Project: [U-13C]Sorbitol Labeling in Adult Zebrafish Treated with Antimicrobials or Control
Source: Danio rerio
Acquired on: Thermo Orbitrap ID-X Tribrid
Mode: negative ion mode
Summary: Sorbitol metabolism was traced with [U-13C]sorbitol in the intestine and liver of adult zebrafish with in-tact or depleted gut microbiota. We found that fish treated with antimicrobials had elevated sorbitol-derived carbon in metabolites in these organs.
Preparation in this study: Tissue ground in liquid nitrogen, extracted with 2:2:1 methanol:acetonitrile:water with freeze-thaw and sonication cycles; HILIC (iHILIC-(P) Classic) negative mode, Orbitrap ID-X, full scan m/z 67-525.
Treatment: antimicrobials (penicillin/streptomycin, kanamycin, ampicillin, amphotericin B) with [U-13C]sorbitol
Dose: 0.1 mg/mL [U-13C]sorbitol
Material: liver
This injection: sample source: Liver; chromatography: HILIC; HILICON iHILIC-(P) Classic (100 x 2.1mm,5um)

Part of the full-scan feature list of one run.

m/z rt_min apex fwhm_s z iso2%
82.041 0.08 7.5e4 2 - -
92.026 0.08 3.8e4 2 - -
122.036 0.08 2.9e4 2 - -
124.052 0.08 2.4e4 2 - -
134.036 0.08 1.7e4 2 - -
145.052 0.08 1.7e4 2 - -
93.009 0.08 1.6e4 2 - -
99.020 0.08 1.3e4 9 - -
287.994 0.08 1.3e4 2 - -
72.993 0.08 1.1e4 2 - -
97.041 0.08 9.2e3 2 - -
121.052 0.08 8.7e3 2 - -
194.973 0.08 7.9e3 2 - -
111.020 0.08 7.6e3 17 - -
83.026 0.08 6.4e3 2 - -
149.047 0.08 6.3e3 2 - -
161.047 0.08 6.1e3 2 - -
123.068 0.08 6.1e3 2 - -
135.031 0.08 6.0e3 2 - -
108.020 0.08 5.9e3 2 - -
110.036 0.08 5.7e3 2 - -
172.063 0.08 5.5e3 2 - -
147.067 0.08 4.9e3 2 - -
163.062 0.08 4.9e3 2 - -
159.031 0.08 4.6e3 2 - -
95.025 0.08 4.5e3 26 - -
188.058 0.08 4.5e3 2 - -
146.047 0.08 4.4e3 2 - -
158.047 0.08 4.4e3 2 - -
147.031 0.08 4.2e3 3 - -
117.020 0.08 3.6e3 2 - -
113.035 0.08 3.6e3 2 - -
140.046 0.08 3.5e3 2 - -
176.057 0.08 3.4e3 2 - -
137.047 0.08 3.3e3 2 - -
123.020 0.08 3.3e3 2 - -
68.014 0.08 3.3e3 2 - -
104.025 0.08 3.2e3 2 - -
123.031 0.08 3.1e3 3 - -
160.063 0.08 3.1e3 2 - -
148.063 0.08 3.0e3 2 - -
85.999 0.08 3.0e3 3 - -
150.031 0.08 2.8e3 3 - -
173.046 0.08 2.7e3 2 - -
125.900 0.09 5.6e4 2 - -
116.934 0.09 2.3e4 3 - -
120.038 0.09 1.4e4 2 - -
172.958 0.09 1.0e4 4 - -
167.937 0.09 8.9e3 2 - -
147.946 0.09 8.7e3 7 - -
170.950 0.09 6.5e3 2 - -
127.001 0.09 5.7e3 58 - -
212.834 0.09 3.9e3 2 - -
214.832 0.09 3.5e3 3 - -
245.983 0.09 3.3e3 3 - -
396.348 0.09 3.1e3 5 - -
110.940 0.09 2.9e3 3 - -
96.009 0.09 2.7e3 4 - -
127.897 0.10 6.3e3 7 - -
184.937 0.10 4.8e3 4 - -
109.942 0.10 4.4e3 4 - -
149.944 0.10 4.0e3 5 - -
139.938 0.10 3.9e3 4 - -
123.056 0.10 3.8e3 9 - -
151.043 0.10 3.7e3 5 - -
80.975 0.10 3.1e3 4 - -
137.024 0.10 2.9e3 8 - -
295.191 0.11 6.8e3 13 1 -
96.960 0.11 3.7e3 15 - -
243.011 0.11 3.6e3 2 - -
168.990 0.12 5.6e3 4 - -
227.201 0.13 4.5e3 11 1 -
311.168 0.13 3.4e3 7 - -
212.979 0.14 4.9e3 13 - -
163.985 0.14 4.4e3 10 - -
160.935 0.14 3.7e3 22 - -
212.980 0.14 3.1e3 7 - -
113.989 0.14 2.8e3 4 - -
68.996 0.15 6.4e4 67 - -
115.076 0.15 5.1e3 54 - -
362.970 0.15 4.1e3 13 - -
117.929 0.15 4.0e3 47 - -
162.986 0.15 3.1e3 12 - -
180.031 0.15 2.6e3 7 - -
138.019 0.17 3.0e3 43 - -
158.939 0.18 6.3e3 45 - -
88.041 0.18 3.4e3 11 - -
105.989 0.19 6.3e3 18 - -
118.919 0.19 5.3e3 5 - -
119.032 0.19 2.7e3 3 - -
125.900 0.20 1.4e4 18 - -
121.029 0.20 9.8e3 67 - -
118.918 0.20 5.7e3 8 - -
105.990 0.21 3.7e3 5 - -
99.020 0.21 2.7e3 5 - -
68.996 0.23 2.6e3 4 - -
141.020 0.24 1.2e4 20 - -
87.045 0.25 3.6e3 18 - -
157.123 0.26 7.6e4 12 - -
248.973 0.26 1.3e4 33 - -
135.895 0.26 6.8e3 39 - -
136.051 0.26 2.9e3 4 - -
136.892 0.27 2.8e4 31 - -
161.913 0.28 8.4e3 10 - -
146.969 0.29 5.3e3 10 - -
122.025 0.30 3.0e3 68 - -
157.123 0.31 7.0e4 4 - -
151.043 0.31 4.9e3 22 - -
146.968 0.31 3.9e3 8 - -
76.970 0.33 2.6e3 2 - -
129.092 0.36 4.6e3 31 - -
162.940 0.36 3.2e3 8 - -
120.038 0.38 2.6e4 10 - -
134.866 0.39 2.9e3 21 - -
146.969 0.40 5.3e3 25 - -
127.015 0.40 3.4e3 7 - -
100.004 0.41 3.0e3 17 - -
173.424 0.43 3.0e3 12 - -
89.024 0.44 7.8e4 18 - -
114.936 0.44 1.3e4 7 - -
132.900 0.44 3.3e3 16 - -
88.004 0.45 4.1e3 5 - -
231.943 0.45 3.5e3 44 - -
98.025 0.45 3.2e3 5 - -
111.020 0.45 2.9e3 5 - -
89.025 0.46 7.7e4 5 - -
96.970 0.46 4.8e4 13 - -
105.990 0.46 2.7e3 10 - -
94.981 0.47 6.0e4 32 - -
110.025 0.48 3.0e3 68 - -
156.005 0.50 2.7e3 19 - -
143.991 0.51 8.7e3 65 - -
76.970 0.51 5.3e3 31 - -
141.020 0.52 9.5e3 56 - -
114.936 0.53 9.7e3 5 - -
180.032 0.53 2.7e3 4 - -
101.024 0.54 8.3e3 5 - -
151.043 0.54 4.5e3 8 - -
98.025 0.54 4.3e3 50 - -
124.984 0.55 3.6e3 26 - -
76.970 0.57 3.5e3 3 - -
148.970 0.57 2.9e3 60 - -
161.913 0.58 1.0e4 20 - -
173.423 0.58 3.1e3 25 - -
136.892 0.62 2.3e4 16 - -
75.009 0.62 4.8e3 5 - -
194.905 0.63 5.0e3 63 - -
89.024 0.65 7.9e4 10 - -
127.015 0.65 2.9e3 5 - -
182.989 0.66 8.2e4 37 - -
87.009 0.66 8.4e3 36 - -
180.032 0.66 2.7e3 4 - -
128.010 0.69 4.0e3 65 - -
116.036 0.69 2.7e3 5 - -
124.040 0.70 3.4e3 53 - -
98.025 0.73 3.3e3 11 - -
82.041 0.76 4.8e3 3 - -
99.006 0.76 4.4e3 67 - -
113.024 0.76 3.1e3 10 - -
127.015 0.78 5.4e3 65 - -
103.040 0.79 2.0e4 63 - -
114.936 0.79 9.0e3 4 - -
156.001 0.79 6.3e3 75 - -
87.003 0.83 3.9e3 36 - -
146.968 0.85 5.4e3 33 - -
143.071 0.85 3.7e3 31 - -
102.056 0.85 2.6e3 4 - -
114.936 0.86 7.9e3 2 - -
88.004 0.86 5.4e3 37 - -
82.041 0.87 6.3e3 27 - -
115.040 0.87 5.7e3 37 - -
151.043 0.88 5.1e3 16 - -
121.944 0.88 3.7e3 7 - -
134.866 0.88 2.9e3 10 - -
98.025 0.91 2.8e3 4 - -
134.865 0.91 2.7e3 11 - -
209.949 0.93 3.6e3 49 - -
76.970 0.95 4.4e3 8 - -
106.041 0.95 3.4e3 30 - -
146.969 0.99 5.7e3 26 - -
116.972 0.99 3.9e3 15 - -
134.895 1.00 6.1e4 13 - -
74.025 1.00 3.0e3 15 - -
89.025 1.01 7.5e4 2 - -
114.936 1.02 7.6e3 11 - -
116.934 1.02 3.6e3 14 - -
115.077 1.02 2.6e3 4 - -
117.019 1.03 3.7e3 13 - -
124.984 1.03 3.4e3 10 - -
116.072 1.04 1.1e4 60 1 -
76.970 1.04 5.9e3 26 - -
151.043 1.04 5.5e3 15 - -
121.031 1.04 5.2e3 20 - -
73.030 1.08 4.3e4 4 - -
112.987 1.08 7.6e3 23 - -
102.056 1.08 6.4e3 11 - -
146.969 1.08 3.8e3 16 - -
112.052 1.09 2.2e4 49 - -
141.020 1.09 6.8e3 13 - -
100.004 1.09 2.9e3 22 - -
96.970 1.10 2.2e4 5 - -
119.947 1.10 1.0e4 55 - -
94.981 1.13 6.8e4 34 - -
73.030 1.13 4.8e4 8 - -
156.991 1.13 2.6e4 4 - -
173.424 1.13 3.0e3 5 - -
156.005 1.14 2.7e3 21 - -
101.024 1.15 9.3e3 64 - -
166.054 1.15 3.3e3 12 - -
135.971 1.15 2.9e3 12 - -
132.868 1.16 5.7e3 50 - -
223.020 1.16 4.0e3 28 - -
159.066 1.16 3.2e3 21 - -
147.030 1.16 2.7e3 4 - -
143.035 1.17 6.6e3 56 - -
156.998 1.17 4.9e3 45 - -
173.423 1.17 3.2e3 2 - -
156.991 1.18 2.9e4 7 - -
489.277 1.18 1.4e4 4 1 -
243.009 1.18 7.4e3 53 - -
179.046 1.18 5.7e3 17 - -
154.087 1.18 3.9e3 15 - -
191.107 1.18 3.7e3 17 - -
495.315 1.18 3.5e3 4 1 -
498.930 1.18 3.1e3 4 - -
298.943 1.19 5.2e4 4 - -
525.325 1.19 1.2e4 4 1 -
865.502 1.19 9.7e3 5 1 26
465.304 1.19 7.3e3 4 1 -
317.139 1.19 6.9e3 4 - -
507.315 1.19 5.9e3 4 1 -
321.210 1.19 3.7e3 5 - -
421.226 1.19 3.4e3 4 - -
285.116 1.19 3.0e3 6 - -
279.163 1.20 5.8e3 5 - -
352.213 1.20 5.5e3 8 - -
773.533 1.21 8.8e3 4 1 28
407.092 1.21 6.2e3 4 - -
319.158 1.21 6.0e3 5 1 -
353.216 1.21 5.6e3 5 - -
543.336 1.21 4.5e3 4 - -
747.980 1.21 3.2e3 3 2 -
271.173 1.21 3.2e3 3 - -
747.518 1.22 4.9e4 3 1 10
481.299 1.22 1.6e4 4 1 -
441.224 1.22 4.6e3 9 - -
183.011 1.22 4.0e3 4 - -
771.518 1.22 3.9e3 4 1 -
353.200 1.22 3.8e3 6 - -
701.536 1.22 3.5e3 4 1 -
435.957 1.22 3.3e3 3 - -
721.481 1.22 3.1e3 4 - -
383.353 1.22 3.0e3 3 - -
446.331 1.22 2.9e3 4 - -
363.066 1.22 2.9e3 4 - -
493.299 1.22 2.7e3 4 - -
323.190 1.22 2.7e3 3 - -
249.149 1.23 2.4e4 4 - -
651.520 1.23 1.4e4 3 1 -
675.520 1.23 1.1e4 4 1 -
699.521 1.23 7.1e3 4 1 -
444.315 1.23 6.9e3 5 1 -
703.551 1.23 5.5e3 5 1 -
673.505 1.23 4.7e3 4 - -
719.466 1.23 4.4e3 3 - -
679.552 1.23 3.8e3 4 - -
479.284 1.23 3.7e3 6 - -
725.536 1.23 3.5e3 4 - -
125.024 1.23 3.3e3 8 - -
450.268 1.23 3.2e3 2 - -
442.299 1.23 3.1e3 4 - -
745.503 1.23 3.1e3 3 - -
99.020 1.23 2.8e3 4 - -
120.038 1.24 4.6e4 10 - -
239.059 1.24 2.8e4 7 - -
627.520 1.24 2.0e4 4 1 -
605.408 1.24 1.6e4 8 1 -
239.067 1.24 1.5e4 7 - -
589.414 1.24 1.4e4 5 1 -
367.358 1.24 1.4e4 5 1 -
416.284 1.24 1.1e4 4 1 -
418.300 1.24 9.7e3 4 1 -
677.536 1.24 9.2e3 4 1 -
653.536 1.24 6.9e3 4 1 -
723.520 1.24 6.3e3 3 1 -
315.136 1.24 5.5e3 4 - -
596.526 1.24 5.2e3 6 1 -
655.552 1.24 4.7e3 4 1 -
483.315 1.24 4.6e3 5 - -
537.380 1.24 4.2e3 3 - -
529.463 1.24 4.0e3 4 - -
381.337 1.24 4.0e3 3 - -
489.395 1.24 3.9e3 4 - -
649.505 1.24 3.8e3 2 - -
388.176 1.24 3.8e3 4 - -
393.373 1.24 3.8e3 3 - -
355.322 1.24 3.7e3 3 - -
703.470 1.24 3.5e3 3 1 -
381.374 1.24 3.2e3 3 - -
723.497 1.24 3.1e3 4 - -
243.069 1.24 3.0e3 4 - -
727.552 1.24 2.9e3 3 - -
386.237 1.25 2.9e4 5 1 -
524.305 1.25 2.7e4 5 1 -
388.253 1.25 2.1e4 4 1 -
436.253 1.25 1.8e4 4 1 -
313.078 1.25 1.8e4 5 - -
365.342 1.25 1.7e4 5 1 -
410.237 1.25 1.1e4 5 1 -
461.363 1.25 1.0e4 6 1 -
521.384 1.25 9.4e3 5 - -
353.343 1.25 8.2e3 5 - -
412.253 1.25 8.2e3 3 - -
390.268 1.25 7.5e3 5 1 -
223.028 1.25 6.8e3 6 - -
114.936 1.25 5.8e3 12 - -
112.988 1.25 4.8e3 9 - -
634.542 1.25 4.0e3 5 - -
295.122 1.25 3.6e3 4 - -
376.253 1.25 3.3e3 3 - -
478.263 1.25 3.2e3 3 - -
493.263 1.25 3.0e3 4 - -
446.372 1.25 2.7e3 4 - -
408.221 1.25 8.0e4 5 1 3
337.311 1.25 3.0e4 4 1 -
165.041 1.25 2.9e4 5 - -
339.327 1.25 2.2e4 5 1 -
349.275 1.25 1.1e4 5 1 -
349.205 1.25 5.7e3 5 - -
87.009 1.25 3.9e3 4 - -
335.296 1.25 3.7e3 3 - -
475.379 1.25 3.4e3 3 - -
131.035 1.25 3.3e3 67 - -
432.315 1.25 3.1e3 4 - -
178.051 1.25 2.7e3 3 - -
311.295 1.26 7.1e4 4 1 -
360.221 1.26 2.4e4 4 1 -
355.264 1.26 8.6e3 4 - -
365.267 1.26 6.2e3 3 - -
497.294 1.26 6.2e3 7 - -
325.311 1.26 6.0e3 4 - -
240.059 1.26 5.1e3 5 - -
348.221 1.26 3.9e3 3 - -
356.267 1.26 3.8e3 2 - -
423.221 1.26 3.4e3 3 - -
219.175 1.26 3.3e3 9 - -
673.481 1.26 2.7e3 6 - -
459.348 1.26 2.6e3 3 - -
380.190 1.27 2.5e4 7 1 -
432.221 1.27 1.7e4 6 1 -
400.216 1.27 1.3e4 9 - -
445.369 1.27 1.1e4 6 - -
357.280 1.27 9.5e3 4 - -
379.252 1.27 8.3e3 4 - -
384.221 1.27 5.8e3 9 - -
394.205 1.27 5.6e3 2 - -
136.991 1.27 5.1e3 9 - -
78.959 1.27 4.5e3 3 - -
321.243 1.27 4.4e3 3 - -
81.809 1.27 4.3e3 5 - -
81.808 1.27 4.2e3 4 - -
314.077 1.27 4.1e3 4 - -
101.025 1.27 3.4e3 4 - -
117.019 1.27 2.7e3 11 - -
229.054 1.28 3.5e4 4 - -
307.264 1.28 2.8e4 5 1 -
406.206 1.28 2.4e4 7 1 -
297.280 1.28 1.7e4 4 1 -
382.205 1.28 1.3e4 7 1 -
539.505 1.28 1.3e4 4 - -
295.264 1.28 1.2e4 4 - -
305.248 1.28 1.1e4 4 - -
337.236 1.28 9.8e3 3 - -
461.291 1.28 8.8e3 4 - -
363.209 1.28 8.2e3 3 - -
315.233 1.28 7.6e3 4 1 -
374.237 1.28 6.3e3 4 - -
407.247 1.28 5.9e3 4 - -
70.816 1.28 5.9e3 4 - -
337.187 1.28 5.3e3 8 - -
377.236 1.28 5.2e3 2 - -
363.252 1.28 4.8e3 3 - -
171.066 1.28 4.4e3 4 - -
70.312 1.28 3.6e3 4 - -
409.236 1.28 3.2e3 3 - -
117.997 1.28 3.1e3 2 - -
351.326 1.28 3.1e3 4 - -
269.248 1.28 6.9e4 5 1 -
277.217 1.28 5.5e4 4 1 17
417.322 1.28 4.7e4 6 1 -
332.190 1.28 4.2e4 5 - -
499.310 1.28 4.1e4 5 1 -
267.233 1.28 2.1e4 5 1 -
367.212 1.28 2.1e4 5 1 -
351.220 1.28 1.7e4 3 - -
358.206 1.28 1.6e4 6 1 -
331.264 1.28 1.1e4 4 - -
356.190 1.28 1.1e4 6 - -
343.285 1.28 1.0e4 5 - -
265.217 1.28 8.5e3 4 - -
